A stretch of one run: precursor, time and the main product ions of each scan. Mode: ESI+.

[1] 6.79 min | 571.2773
86.0965 / 500; 121.0281 / 999; 122.0312 / 73; 157.1330 / 240; 185.1284 / 87; 217.1542 / 894; 218.1573 / 93; 256.0961 / 842; 257.0992 / 133; 284.0909 / 316; 285.0947 / 45; 288.1912 / 732; 289.1951 / 115; 355.1281 / 351; 356.1308 / 76; 468.2122 / 69

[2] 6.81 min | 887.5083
121.0645 / 844; 199.1113 / 168; 201.1226 / 242; 229.1183 / 395; 239.1429 / 165; 244.0916 / 210; 244.1695 / 238; 261.1189 / 288; 264.1591 / 194; 281.1526 / 268; 300.1550 / 320; 416.2541 / 618; 417.2566 / 166; 445.2281 / 172; 517.2651 / 161; 531.2833 / 180; 659.3386 / 498; 660.3417 / 190; 740.3967 / 184; 758.4058 / 191; 885.4327 / 999; 887.4977 / 987

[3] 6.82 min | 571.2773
86.0964 / 507; 121.0280 / 999; 122.0313 / 76; 157.1327 / 270; 185.1280 / 90; 217.1539 / 913; 218.1575 / 120; 256.0962 / 856; 257.0996 / 131; 284.0909 / 339; 285.0945 / 66; 288.1911 / 723; 289.1928 / 116; 355.1286 / 373; 356.1323 / 76; 468.2118 / 57

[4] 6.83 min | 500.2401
86.0964 / 111; 121.0282 / 999; 122.0316 / 66; 146.1172 / 326; 217.1541 / 628; 218.1574 / 86; 256.0963 / 491; 257.0995 / 88; 284.0912 / 455; 285.0941 / 74; 355.1279 / 361; 356.1303 / 70

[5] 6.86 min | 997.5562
176.1025 / 53; 189.1268 / 71; 246.1485 / 54; 248.1642 / 47; 264.1587 / 128; 268.1651 / 63; 308.1602 / 96; 315.1657 / 49; 325.1865 / 82; 347.1959 / 59; 365.2064 / 115; 403.2330 / 45; 404.2176 / 115; 409.2076 / 61; 421.2439 / 149; 422.2317 / 64; 426.2339 / 54; 439.2549 / 50; 671.3756 / 62; 689.3862 / 104; 732.4277 / 56; 997.5557 / 999

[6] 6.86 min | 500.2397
86.0964 / 118; 121.0281 / 999; 122.0315 / 72; 146.1172 / 361; 217.1540 / 606; 218.1570 / 67; 256.0963 / 526; 257.0991 / 75; 284.0909 / 455; 285.0946 / 76; 355.1279 / 325; 356.1325 / 58

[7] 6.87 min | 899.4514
229.1175 / 43; 251.1427 / 16; 254.1492 / 35; 261.1194 / 18; 279.1374 / 17; 300.1547 / 74; 428.2534 / 62; 429.2565 / 16; 543.2815 / 17; 653.3255 / 20; 669.3241 / 41; 670.3285 / 16; 671.3391 / 198; 672.3419 / 76; 673.3527 / 73; 752.3965 / 16; 785.3940 / 20; 785.8974 / 16; 871.4176 / 21; 881.4386 / 23; 897.4348 / 245; 899.4493 / 999

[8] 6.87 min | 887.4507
115.0864 / 97; 121.0643 / 338; 199.1113 / 70; 201.1223 / 108; 229.1173 / 271; 237.1265 / 122; 244.0919 / 144; 244.1696 / 78; 254.1497 / 117; 261.1190 / 132; 265.1204 / 90; 281.1524 / 84; 300.1548 / 152; 414.2384 / 160; 416.2532 / 196; 531.2794 / 76; 657.3260 / 92; 659.3383 / 128; 883.4510 / 115; 884.4578 / 105; 885.4340 / 999; 887.4479 / 915

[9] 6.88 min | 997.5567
176.1023 / 55; 189.1268 / 76; 246.1484 / 57; 251.1384 / 46; 264.1586 / 130; 268.1650 / 64; 308.1599 / 103; 315.1657 / 44; 325.1865 / 79; 347.1960 / 62; 365.2060 / 118; 403.2331 / 44; 404.2176 / 112; 409.2074 / 65; 421.2438 / 150; 422.2313 / 60; 426.2341 / 54; 439.2544 / 47; 671.3754 / 63; 689.3858 / 107; 732.4277 / 51; 997.5548 / 999

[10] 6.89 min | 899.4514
229.1181 / 26; 244.0919 / 11; 251.1425 / 13; 254.1497 / 36; 261.1193 / 16; 300.1549 / 54; 428.2535 / 45; 429.2568 / 11; 430.2689 / 25; 543.2811 / 16; 653.3286 / 17; 671.3387 / 157; 672.3417 / 60; 673.3535 / 122; 674.3571 / 33; 752.3968 / 16; 770.4058 / 15; 881.4397 / 25; 882.4371 / 15; 883.4502 / 21; 897.4347 / 27; 899.4493 / 999

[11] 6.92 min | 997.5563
86.0965 / 114; 146.0596 / 93; 189.1270 / 120; 249.1440 / 201; 255.1697 / 252; 264.1586 / 211; 268.1647 / 113; 275.1386 / 258; 308.1603 / 140; 312.1909 / 268; 325.1866 / 126; 365.2063 / 165; 400.2225 / 94; 404.2180 / 171; 409.2086 / 100; 421.2437 / 230; 547.3113 / 94; 648.3594 / 113; 666.3701 / 739; 667.3729 / 268; 689.3867 / 113; 997.5539 / 999

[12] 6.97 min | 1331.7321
249.1441 / 203; 255.1699 / 124; 275.1385 / 159; 312.1912 / 234; 313.1944 / 42; 400.2228 / 52; 412.2072 / 90; 413.2751 / 65; 418.2329 / 122; 441.2700 / 263; 442.2733 / 64; 529.3013 / 151; 530.3048 / 47; 542.3177 / 165; 543.3209 / 48; 547.3119 / 40; 630.3489 / 87; 648.3596 / 208; 649.3632 / 73; 666.3702 / 999; 667.3730 / 400; 668.3752 / 91

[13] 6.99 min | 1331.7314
136.0754 / 42; 249.1438 / 211; 255.1697 / 129; 275.1384 / 156; 312.1911 / 245; 313.1941 / 40; 400.2224 / 55; 412.2070 / 89; 413.2749 / 62; 418.2327 / 122; 441.2698 / 262; 442.2729 / 60; 529.3011 / 149; 530.3040 / 45; 542.3174 / 165; 543.3208 / 46; 630.3485 / 81; 648.3594 / 195; 649.3627 / 71; 666.3695 / 999; 667.3723 / 365; 668.3748 / 76

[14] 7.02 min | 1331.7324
136.0755 / 48; 249.1439 / 230; 255.1695 / 144; 275.1382 / 186; 312.1911 / 272; 313.1938 / 47; 400.2225 / 56; 412.2072 / 97; 413.2751 / 72; 418.2327 / 132; 441.2700 / 279; 442.2728 / 70; 529.3007 / 152; 530.3046 / 44; 542.3175 / 167; 543.3210 / 46; 630.3488 / 84; 648.3589 / 200; 649.3625 / 70; 666.3694 / 999; 667.3729 / 362; 668.3749 / 75

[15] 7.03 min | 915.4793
100.0392 / 132; 121.0646 / 86; 143.0809 / 144; 201.1234 / 56; 229.1178 / 156; 251.1426 / 97; 254.1498 / 72; 300.1544 / 174; 428.2533 / 91; 430.2690 / 69; 543.2800 / 56; 545.2956 / 63; 614.3170 / 67; 616.3325 / 83; 685.3543 / 151; 686.3572 / 58; 687.3686 / 205; 688.3722 / 83; 766.4113 / 80; 768.4261 / 76; 913.4641 / 975; 915.4771 / 999

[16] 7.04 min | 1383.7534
249.1438 / 223; 312.1914 / 161; 418.2328 / 259; 441.2699 / 518; 442.2720 / 162; 529.3023 / 198; 542.3165 / 140; 547.3120 / 143; 648.3587 / 406; 649.3608 / 142; 666.3699 / 348; 667.3729 / 124; 708.8826 / 294; 709.3835 / 198; 717.8887 / 999; 718.3900 / 734; 718.8923 / 303; 899.4510 / 423; 900.4514 / 214; 1050.5699 / 242; 1051.0724 / 303; 1051.5725 / 222

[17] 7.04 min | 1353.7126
666.3692 / 64; 688.3514 / 999; 689.3550 / 349; 690.3583 / 71; 899.4495 / 164; 900.4525 / 93; 901.4580 / 44; 913.4650 / 85; 914.4679 / 48; 915.4706 / 51

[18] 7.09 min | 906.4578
229.1173 / 96; 254.1492 / 66; 300.1551 / 155; 428.2532 / 103; 429.2550 / 38; 543.2803 / 45; 614.3178 / 53; 671.3381 / 199; 672.3417 / 96; 673.3483 / 63; 674.3556 / 76; 685.3533 / 274; 686.3561 / 53; 792.9065 / 37; 895.4527 / 44; 899.4487 / 447; 900.4526 / 230; 901.4561 / 99; 902.4643 / 700; 903.4688 / 290; 904.4713 / 69; 906.4570 / 999

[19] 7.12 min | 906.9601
229.1177 / 118; 254.1505 / 78; 300.1545 / 255; 428.2537 / 136; 543.2798 / 78; 614.3173 / 165; 667.3440 / 41; 671.3398 / 182; 672.3427 / 95; 685.3549 / 860; 686.3600 / 61; 766.4119 / 86; 784.4208 / 56; 792.4041 / 46; 895.4555 / 136; 899.4505 / 424; 900.4538 / 205; 901.4551 / 71; 902.4639 / 117; 903.4677 / 160; 904.4720 / 46; 906.9590 / 999

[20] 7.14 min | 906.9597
143.0809 / 56; 229.1173 / 144; 254.1491 / 93; 300.1546 / 273; 428.2526 / 169; 543.2805 / 107; 614.3170 / 209; 667.3424 / 49; 671.3387 / 219; 672.3431 / 95; 685.3538 / 999; 686.3568 / 61; 713.3851 / 47; 766.4119 / 93; 784.4217 / 54; 895.4546 / 156; 899.4487 / 428; 900.4521 / 187; 901.4592 / 64; 902.4647 / 103; 903.4687 / 152; 906.9582 / 944

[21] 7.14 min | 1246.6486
441.2701 / 61; 648.3599 / 47; 666.3699 / 158; 667.3738 / 62; 899.4488 / 48; 913.4638 / 999; 914.4671 / 527; 915.4749 / 365; 916.4808 / 147; 917.4832 / 42

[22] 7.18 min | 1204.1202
580.3123 / 45; 899.4511 / 44; 913.4648 / 999; 913.9668 / 101; 914.4677 / 549; 914.9618 / 47; 915.4732 / 236; 916.4771 / 77

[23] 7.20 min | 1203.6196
580.3126 / 47; 899.4507 / 41; 913.4651 / 999; 913.9673 / 119; 914.4675 / 554; 914.9647 / 58; 915.4724 / 229; 916.4778 / 64; 1203.6198 / 52

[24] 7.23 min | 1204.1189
580.3125 / 51; 899.4519 / 42; 913.4647 / 999; 913.9662 / 118; 914.4669 / 538; 914.9623 / 67; 915.4713 / 211; 916.4758 / 56; 1204.1179 / 48

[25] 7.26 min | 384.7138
100.0872 / 47; 150.0549 / 69; 152.0813 / 132; 207.1234 / 63; 224.1498 / 62; 332.1734 / 68; 333.1749 / 47; 359.6949 / 172; 360.1931 / 117; 360.6932 / 87; 368.7005 / 999; 369.2014 / 381; 369.7008 / 411; 370.2012 / 155; 370.7052 / 53; 384.7123 / 169

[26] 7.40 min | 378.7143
100.0869 / 279; 126.0657 / 77; 150.0544 / 163; 152.0813 / 82; 155.0918 / 73; 166.0965 / 88; 176.0713 / 68; 178.0965 / 92; 183.1218 / 73; 195.1238 / 123; 212.1499 / 166; 342.1852 / 98; 353.6952 / 92; 354.1898 / 98; 362.7007 / 219; 363.2019 / 101; 363.7005 / 79; 369.7084 / 349; 370.2050 / 240; 370.7086 / 169; 371.2047 / 95; 378.7131 / 999

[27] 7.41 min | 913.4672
229.1164 / 28; 254.1496 / 32; 300.1555 / 55; 314.1707 / 35; 428.2526 / 48; 543.2831 / 23; 580.3136 / 17; 614.3173 / 29; 669.3598 / 62; 670.3643 / 24; 671.3395 / 56; 672.3438 / 24; 685.3549 / 128; 686.3571 / 58; 687.3665 / 32; 895.4589 / 20; 896.4547 / 20; 911.4855 / 201; 913.4658 / 999

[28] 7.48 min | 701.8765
130.0859 / 125; 134.0596 / 96; 136.0753 / 65; 137.0594 / 66; 161.1319 / 61; 162.0544 / 212; 189.1267 / 117; 236.1639 / 52; 264.1586 / 61; 667.8518 / 297; 668.3534 / 227; 668.8544 / 95; 676.8572 / 999; 677.3586 / 747; 677.8597 / 322; 678.3611 / 105; 683.8644 / 60; 685.8621 / 421; 686.3633 / 320; 686.8647 / 134; 692.8700 / 77; 693.3710 / 57

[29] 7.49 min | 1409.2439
1372.7218 / 76; 1402.7418 / 97; 1403.7460 / 267; 1404.7485 / 999; 1405.7507 / 386; 1406.7533 / 130

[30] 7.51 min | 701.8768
130.0860 / 130; 134.0597 / 99; 136.0753 / 65; 137.0595 / 69; 161.1319 / 61; 162.0545 / 218; 189.1269 / 112; 236.1641 / 54; 264.1587 / 64; 667.8516 / 303; 668.3529 / 238; 668.8540 / 101; 676.8568 / 999; 677.3583 / 766; 677.8594 / 333; 678.3605 / 107; 683.8644 / 57; 685.8618 / 431; 686.3634 / 319; 686.8643 / 140; 692.8697 / 81; 693.3709 / 57

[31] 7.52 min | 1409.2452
1372.7218 / 75; 1402.7424 / 50; 1403.7449 / 226; 1404.7485 / 999; 1405.7511 / 385; 1406.7539 / 136

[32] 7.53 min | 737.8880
116.0704 / 999; 117.0743 / 53; 130.0861 / 132; 134.0601 / 106; 136.0756 / 68; 137.0597 / 107; 161.1327 / 72; 162.0542 / 221; 189.1268 / 158; 703.8618 / 115; 704.3636 / 112; 704.8675 / 53; 712.8685 / 470; 713.3706 / 390; 713.8716 / 172; 714.3699 / 55; 721.8743 / 375; 722.3755 / 369; 722.8766 / 179; 723.3761 / 77; 728.8842 / 76; 729.3840 / 51

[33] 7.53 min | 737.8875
116.0705 / 999; 117.0737 / 65; 130.0860 / 147; 134.0601 / 101; 136.0757 / 64; 137.0599 / 84; 162.0550 / 273; 189.1277 / 111; 264.1585 / 52; 273.1225 / 47; 703.8613 / 101; 704.3652 / 82; 712.8684 / 473; 713.3705 / 320; 713.8716 / 128; 714.3713 / 55; 721.8729 / 458; 722.3748 / 324; 722.8768 / 168; 723.3751 / 50; 728.8792 / 57; 729.3820 / 56

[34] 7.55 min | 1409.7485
1372.7231 / 72; 1402.7437 / 71; 1403.7467 / 74; 1404.7487 / 999; 1405.7504 / 572; 1406.7535 / 231; 1407.7566 / 49

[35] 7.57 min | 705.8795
130.0859 / 115; 134.0597 / 109; 136.0753 / 63; 137.0592 / 71; 161.1320 / 58; 162.0544 / 205; 189.1266 / 106; 236.1637 / 52; 264.1588 / 66; 667.8521 / 81; 668.3534 / 431; 668.8546 / 200; 669.3558 / 62; 676.8570 / 146; 677.3586 / 999; 677.8597 / 541; 678.3612 / 210; 678.8629 / 50; 686.3636 / 354; 686.8650 / 210; 687.3673 / 87; 693.3718 / 64

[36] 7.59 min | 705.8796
130.0859 / 132; 134.0595 / 122; 136.0752 / 66; 137.0591 / 73; 161.1318 / 67; 162.0543 / 222; 189.1267 / 117; 236.1638 / 60; 264.1586 / 66; 667.8514 / 85; 668.3535 / 452; 668.8546 / 206; 669.3561 / 65; 676.8574 / 145; 677.3588 / 999; 677.8599 / 553; 678.3615 / 212; 684.3663 / 55; 686.3640 / 361; 686.8650 / 213; 687.3669 / 89; 693.3719 / 65

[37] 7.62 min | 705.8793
130.0860 / 134; 134.0598 / 125; 136.0756 / 67; 137.0594 / 78; 161.1324 / 69; 162.0545 / 231; 189.1269 / 122; 264.1592 / 69; 667.8521 / 79; 668.3537 / 432; 668.8550 / 203; 669.3564 / 70; 676.8574 / 148; 677.3591 / 999; 677.8604 / 547; 678.3615 / 205; 683.8637 / 61; 684.3670 / 65; 686.3641 / 352; 686.8654 / 209; 687.3668 / 83; 693.3720 / 69

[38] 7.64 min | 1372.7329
273.1231 / 74; 778.3991 / 65; 1322.6978 / 55; 1340.7103 / 68; 1341.7130 / 61; 1368.7295 / 87; 1369.7329 / 105; 1370.7393 / 62; 1372.7328 / 999

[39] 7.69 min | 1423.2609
778.3959 / 77; 1378.7233 / 54; 1416.7579 / 150; 1417.7618 / 300; 1418.7651 / 999; 1419.7673 / 399; 1420.7701 / 118

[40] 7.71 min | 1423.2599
778.3975 / 61; 1378.7206 / 41; 1416.7592 / 124; 1417.7621 / 290; 1418.7650 / 999; 1419.7681 / 391; 1420.7693 / 129

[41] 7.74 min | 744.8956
116.0703 / 999; 130.0854 / 89; 134.0601 / 59; 137.0592 / 261; 162.0546 / 213; 189.1270 / 108; 233.1273 / 68; 259.1073 / 145; 710.8710 / 316; 711.3729 / 273; 711.8743 / 113; 719.8760 / 499; 720.3783 / 417; 720.8788 / 187; 721.3809 / 61; 726.8823 / 67; 727.3861 / 60; 728.8822 / 221; 729.3829 / 192; 729.8847 / 83; 735.8887 / 107; 736.3895 / 96

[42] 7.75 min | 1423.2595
778.3969 / 48; 1386.7351 / 41; 1416.7570 / 86; 1417.7620 / 258; 1418.7650 / 999; 1419.7679 / 390; 1420.7705 / 132

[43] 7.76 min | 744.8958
116.0704 / 999; 117.0738 / 55; 125.0705 / 68; 130.0862 / 64; 137.0596 / 209; 162.0549 / 179; 189.1264 / 99; 259.1068 / 164; 710.8700 / 333; 711.3719 / 249; 711.8734 / 128; 719.8753 / 482; 720.3770 / 409; 720.8792 / 178; 721.3780 / 59; 726.8829 / 57; 727.3846 / 51; 728.8815 / 191; 729.3830 / 157; 729.8838 / 74; 735.8898 / 114; 736.3909 / 107

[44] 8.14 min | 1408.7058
712.3380 / 305; 712.8399 / 225; 713.3393 / 124; 1368.7119 / 56; 1403.7494 / 310; 1404.7523 / 213; 1405.7504 / 96; 1408.7031 / 999

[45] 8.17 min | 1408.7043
712.3362 / 525; 712.8388 / 454; 713.3392 / 190; 713.8394 / 65; 715.3464 / 58; 1368.7128 / 69; 1403.7473 / 150; 1404.7474 / 159; 1405.7524 / 60; 1408.7026 / 999

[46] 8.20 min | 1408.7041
273.1239 / 53; 712.3369 / 468; 712.8386 / 478; 713.3413 / 201; 713.8414 / 65; 714.3453 / 59; 1368.7098 / 65; 1403.7480 / 156; 1404.7520 / 123; 1405.7528 / 55; 1408.7018 / 999

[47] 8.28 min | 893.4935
84.0811 / 216; 173.1067 / 691; 174.1104 / 110; 185.1278 / 65; 189.1030 / 97; 201.1019 / 188; 229.0965 / 114; 231.1486 / 150; 298.2124 / 67; 314.1842 / 58; 320.1733 / 189; 348.1706 / 354; 349.1731 / 78; 353.2542 / 58; 433.2428 / 54; 500.3235 / 102; 520.2547 / 70; 639.3270 / 60; 893.4909 / 999

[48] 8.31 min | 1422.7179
719.3447 / 312; 719.8457 / 242; 720.3480 / 162; 720.8467 / 58; 729.3633 / 85; 778.3982 / 75; 779.3998 / 117; 1382.7267 / 87; 1400.7383 / 61; 1417.7638 / 423; 1418.7678 / 330; 1419.7703 / 154; 1422.7179 / 999

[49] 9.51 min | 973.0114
287.1556 / 56; 440.3133 / 76; 456.1931 / 224; 457.1957 / 58; 458.1920 / 70; 473.2195 / 503; 474.2234 / 154; 475.2195 / 181; 476.2227 / 49; 528.2620 / 999; 529.2653 / 321; 530.2626 / 362; 531.2651 / 128

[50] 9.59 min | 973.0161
287.1555 / 40; 456.1944 / 194; 457.1971 / 57; 458.1920 / 60; 473.2200 / 500; 474.2240 / 149; 475.2196 / 186; 476.2207 / 51; 528.2626 / 999; 529.2656 / 328; 530.2620 / 306; 531.2643 / 105

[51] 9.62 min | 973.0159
287.1555 / 56; 456.1938 / 193; 457.1969 / 53; 458.1924 / 67; 473.2199 / 546; 474.2242 / 163; 475.2191 / 182; 476.2221 / 47; 528.2618 / 999; 529.2653 / 324; 530.2617 / 343; 531.2641 / 102

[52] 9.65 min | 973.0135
287.1569 / 49; 456.1934 / 172; 457.1965 / 46; 458.1938 / 61; 473.2203 / 505; 474.2240 / 155; 475.2195 / 180; 476.2215 / 45; 528.2621 / 999; 529.2650 / 343; 530.2617 / 357; 531.2650 / 116

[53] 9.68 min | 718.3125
114.0546 / 52; 133.0494 / 641; 134.0585 / 59; 137.0600 / 58; 142.0493 / 63; 161.1328 / 43; 162.0551 / 97; 184.0731 / 110; 189.1276 / 70; 228.0863 / 253; 246.0973 / 999; 247.1004 / 116; 248.1123 / 60; 287.1563 / 80; 473.2197 / 72; 674.8618 / 49; 675.3600 / 44; 710.8711 / 141; 711.3712 / 128; 711.8736 / 47; 718.3098 / 215

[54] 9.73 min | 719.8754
133.0493 / 265; 161.1319 / 41; 162.0547 / 80; 184.0731 / 118; 189.1271 / 58; 228.0860 / 136; 246.0967 / 999; 247.0999 / 87; 248.1119 / 103; 718.3088 / 136; 719.8735 / 287

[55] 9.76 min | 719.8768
133.0498 / 239; 134.0589 / 43; 137.0605 / 41; 161.1328 / 45; 162.0546 / 81; 184.0728 / 158; 189.1270 / 53; 228.0868 / 152; 246.0969 / 999; 247.0998 / 96; 248.1118 / 133; 259.1080 / 40; 710.8719 / 67; 718.3087 / 105; 719.8742 / 287

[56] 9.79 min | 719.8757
133.0492 / 247; 137.0586 / 59; 161.1317 / 65; 162.0545 / 104; 184.0723 / 200; 189.1269 / 73; 228.0863 / 170; 246.0966 / 999; 247.1001 / 114; 248.1125 / 211; 259.1072 / 45; 458.2080 / 49; 674.8599 / 46; 683.8632 / 45; 710.8677 / 48; 711.3730 / 55; 718.3115 / 94; 719.8742 / 390

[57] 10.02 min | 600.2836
128.0704 / 999; 129.0735 / 60; 142.0498 / 77; 287.1556 / 97; 473.2195 / 241; 474.2233 / 69; 475.2197 / 72; 600.2831 / 176

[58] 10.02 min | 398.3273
85.0285 / 429; 398.3254 / 999

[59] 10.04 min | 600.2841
128.0703 / 999; 129.0735 / 73; 142.0498 / 78; 287.1556 / 98; 473.2198 / 247; 474.2228 / 77; 475.2190 / 78; 600.2827 / 185

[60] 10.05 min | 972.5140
287.1555 / 49; 456.1931 / 192; 457.1951 / 56; 458.1931 / 61; 473.2197 / 490; 474.2235 / 129; 475.2200 / 158; 476.2262 / 41; 528.2614 / 999; 529.2651 / 324; 530.2635 / 356; 531.2670 / 101; 532.2726 / 64

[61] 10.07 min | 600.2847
128.0703 / 999; 129.0735 / 68; 142.0495 / 82; 287.1555 / 103; 473.2195 / 256; 474.2226 / 62; 475.2198 / 77; 600.2833 / 180

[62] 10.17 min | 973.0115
142.0498 / 139; 184.0734 / 46; 287.1558 / 227; 288.1594 / 43; 289.1528 / 57; 410.1884 / 69; 428.1987 / 41; 456.1931 / 353; 457.1963 / 95; 458.1946 / 128; 473.2195 / 452; 474.2225 / 122; 475.2206 / 133; 510.3557 / 58; 528.2620 / 999; 529.2658 / 307; 530.2643 / 387; 531.2690 / 105; 532.2726 / 77

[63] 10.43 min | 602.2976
128.0703 / 999; 129.0733 / 77; 142.0494 / 55; 287.1556 / 67; 473.2193 / 116; 475.2310 / 68; 600.2827 / 76; 602.2952 / 112

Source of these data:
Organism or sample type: Corallistidae (sponge)
Run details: setting: Solomon Islands; extract: dichloromethane-methanol (1:1); method: C18 reversed phase, positive ESI, Bruker ImpactII Qq-TOF; material: frozen sponge tissue
Data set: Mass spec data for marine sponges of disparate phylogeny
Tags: Marine sponge, Natural products
MassIVE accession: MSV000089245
